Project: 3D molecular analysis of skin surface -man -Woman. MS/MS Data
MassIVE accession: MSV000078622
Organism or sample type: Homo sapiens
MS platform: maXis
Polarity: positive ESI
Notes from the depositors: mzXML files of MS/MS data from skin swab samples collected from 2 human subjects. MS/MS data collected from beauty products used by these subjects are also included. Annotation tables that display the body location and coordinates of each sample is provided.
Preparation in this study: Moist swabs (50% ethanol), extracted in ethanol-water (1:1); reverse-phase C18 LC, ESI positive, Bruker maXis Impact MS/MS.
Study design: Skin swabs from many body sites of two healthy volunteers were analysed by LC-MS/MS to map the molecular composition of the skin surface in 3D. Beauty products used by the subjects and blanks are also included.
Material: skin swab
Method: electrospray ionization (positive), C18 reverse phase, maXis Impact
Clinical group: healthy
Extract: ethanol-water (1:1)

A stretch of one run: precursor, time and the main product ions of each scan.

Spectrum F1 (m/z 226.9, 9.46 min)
[115.0, 2978]
[116.0, 2907]
[117.0, 2766]
[129.1, 2198]
[136.5, 2837]
[141.0, 2127]
[144.0, 1844]
[158.9, 2978]
[159.0, 9999]
[160.0, 3120]
[162.0, 2411]
[171.1, 2766]
[174.0, 2411]
[207.0, 2837]
[208.1, 3049]
[210.1, 2553]
[225.2, 2695]
[227.0, 2269]

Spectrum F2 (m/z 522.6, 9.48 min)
[175.1, 1932]
[227.0, 1305]
[270.3, 2270]
[271.0, 1981]
[271.3, 1787]
[272.3, 1932]
[283.0, 1449]
[296.3, 1449]
[298.3, 1545]
[299.3, 1932]
[317.2, 1691]
[388.8, 1594]
[425.9, 1208]
[498.9, 1208]
[520.5, 1498]
[521.0, 1498]
[522.4, 2125]
[522.6, 9999]

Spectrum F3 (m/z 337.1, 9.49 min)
[127.8, 1875]
[156.1, 1587]
[169.2, 1971]
[176.3, 1731]
[198.1, 2307]
[213.2, 1634]
[227.0, 2788]
[252.8, 2019]
[268.9, 1538]
[278.1, 1490]
[303.3, 2068]
[305.3, 1587]
[321.3, 1587]
[334.6, 1490]
[335.1, 2068]
[337.1, 9999]
[337.2, 1971]
[337.3, 2549]

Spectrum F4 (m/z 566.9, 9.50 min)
[159.0, 2732]
[209.6, 1211]
[226.9, 5400]
[228.0, 1191]
[272.2, 1273]
[294.9, 1622]
[362.9, 3449]
[430.9, 9999]
[431.9, 2032]
[498.9, 4660]
[499.8, 1088]
[546.0, 1232]
[552.5, 1088]
[564.4, 1560]
[564.7, 1109]
[564.9, 1129]
[565.4, 1437]
[566.9, 3366]

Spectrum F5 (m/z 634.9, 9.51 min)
[159.0, 5410]
[169.2, 2125]
[227.0, 9999]
[238.2, 2561]
[278.1, 2610]
[311.3, 2802]
[362.9, 2319]
[371.4, 2174]
[393.3, 2270]
[430.9, 3672]
[498.9, 5361]
[499.9, 3091]
[566.9, 2946]
[616.4, 3623]
[631.7, 2416]
[632.8, 2656]
[633.0, 2174]
[634.9, 2946]

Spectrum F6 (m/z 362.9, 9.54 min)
[92.0, 640]
[129.7, 707]
[131.6, 572]
[149.9, 757]
[158.8, 640]
[159.0, 1650]
[159.4, 539]
[189.5, 640]
[227.0, 9999]
[228.0, 1515]
[229.7, 539]
[261.2, 623]
[294.9, 757]
[361.1, 673]
[361.3, 690]
[363.2, 690]
[363.2, 690]
[363.3, 539]

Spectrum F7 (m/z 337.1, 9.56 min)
[97.8, 946]
[115.7, 742]
[124.9, 1125]
[195.9, 844]
[200.9, 1023]
[203.1, 1023]
[226.6, 818]
[236.7, 1227]
[266.9, 997]
[267.2, 793]
[295.9, 921]
[303.3, 997]
[321.3, 614]
[322.3, 1202]
[334.1, 946]
[334.8, 1048]
[335.2, 946]
[337.1, 9999]

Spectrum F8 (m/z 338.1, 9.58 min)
[77.4, 3591]
[111.1, 4075]
[149.1, 5630]
[164.2, 582]
[185.7, 5920]
[206.6, 1941]
[288.4, 3785]
[321.3, 1553]
[321.5, 3591]
[322.3, 1941]
[336.2, 4271]
[337.9, 1262]
[338.1, 8926]
[338.3, 9999]

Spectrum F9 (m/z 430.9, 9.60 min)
[89.6, 1052]
[132.7, 1332]
[157.6, 958]
[159.0, 2780]
[226.9, 9999]
[229.0, 1028]
[247.1, 1005]
[247.3, 1005]
[253.3, 1191]
[294.9, 3388]
[296.0, 1332]
[351.3, 1168]
[362.9, 3925]
[364.0, 1565]
[365.1, 1098]
[429.3, 1005]
[429.3, 1098]
[430.9, 1168]

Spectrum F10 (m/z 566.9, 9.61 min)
[88.2, 1148]
[159.0, 3825]
[227.0, 5151]
[284.5, 1224]
[362.9, 1734]
[383.6, 1276]
[389.5, 1174]
[430.9, 9999]
[485.9, 1428]
[497.4, 1046]
[498.9, 2168]
[548.5, 1250]
[563.9, 1531]
[564.4, 1301]
[565.0, 1938]
[565.4, 1199]
[566.6, 1632]
[566.9, 3877]

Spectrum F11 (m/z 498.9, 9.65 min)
[91.7, 1423]
[119.3, 2423]
[156.6, 1538]
[159.0, 1731]
[177.0, 1384]
[184.9, 2307]
[199.5, 1461]
[227.0, 9999]
[227.8, 1500]
[227.9, 1692]
[294.9, 1654]
[342.2, 1615]
[362.9, 3462]
[384.9, 1577]
[428.3, 1461]
[430.9, 5922]
[431.9, 2038]
[451.2, 1885]

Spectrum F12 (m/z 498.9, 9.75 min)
[100.9, 2189]
[159.0, 3647]
[168.7, 1588]
[227.0, 7680]
[285.7, 2189]
[294.9, 3091]
[334.9, 1459]
[337.1, 1545]
[360.9, 2231]
[362.9, 9999]
[363.0, 2016]
[363.9, 1888]
[364.9, 1588]
[397.9, 1673]
[430.9, 4892]
[473.2, 1673]
[496.3, 1631]
[496.8, 2361]

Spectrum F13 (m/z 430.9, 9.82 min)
[118.2, 1078]
[134.5, 803]
[159.0, 1697]
[162.6, 780]
[165.0, 550]
[165.1, 871]
[181.9, 848]
[227.0, 9999]
[228.0, 2500]
[229.2, 367]
[294.9, 1307]
[312.3, 803]
[324.0, 436]
[362.9, 2822]
[366.2, 1101]
[388.1, 895]
[429.2, 1766]
[429.3, 734]

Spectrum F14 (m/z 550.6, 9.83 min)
[123.9, 1837]
[135.1, 1922]
[227.0, 1922]
[263.8, 1239]
[270.3, 2264]
[301.2, 1922]
[367.2, 1922]
[400.9, 1794]
[404.9, 1367]
[477.3, 1794]
[482.9, 1922]
[495.4, 1367]
[527.6, 2435]
[531.4, 2051]
[548.6, 1282]
[550.6, 9999]
[550.8, 1922]
[550.9, 1965]

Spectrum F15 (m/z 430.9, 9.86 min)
[89.4, 952]
[91.0, 1777]
[120.5, 1111]
[121.3, 952]
[131.7, 1206]
[143.8, 1174]
[159.0, 2285]
[215.4, 1016]
[222.3, 1587]
[226.7, 1111]
[226.9, 1047]
[227.0, 9999]
[228.0, 1428]
[228.1, 1396]
[294.9, 1999]
[311.3, 1269]
[362.9, 1079]
[428.7, 920]

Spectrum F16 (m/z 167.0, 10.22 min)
[87.2, 1846]
[113.7, 1589]
[116.0, 1999]
[117.4, 2820]
[124.0, 1435]
[125.0, 1999]
[126.0, 9999]
[139.5, 2666]
[144.0, 3896]
[151.1, 718]
[167.1, 769]
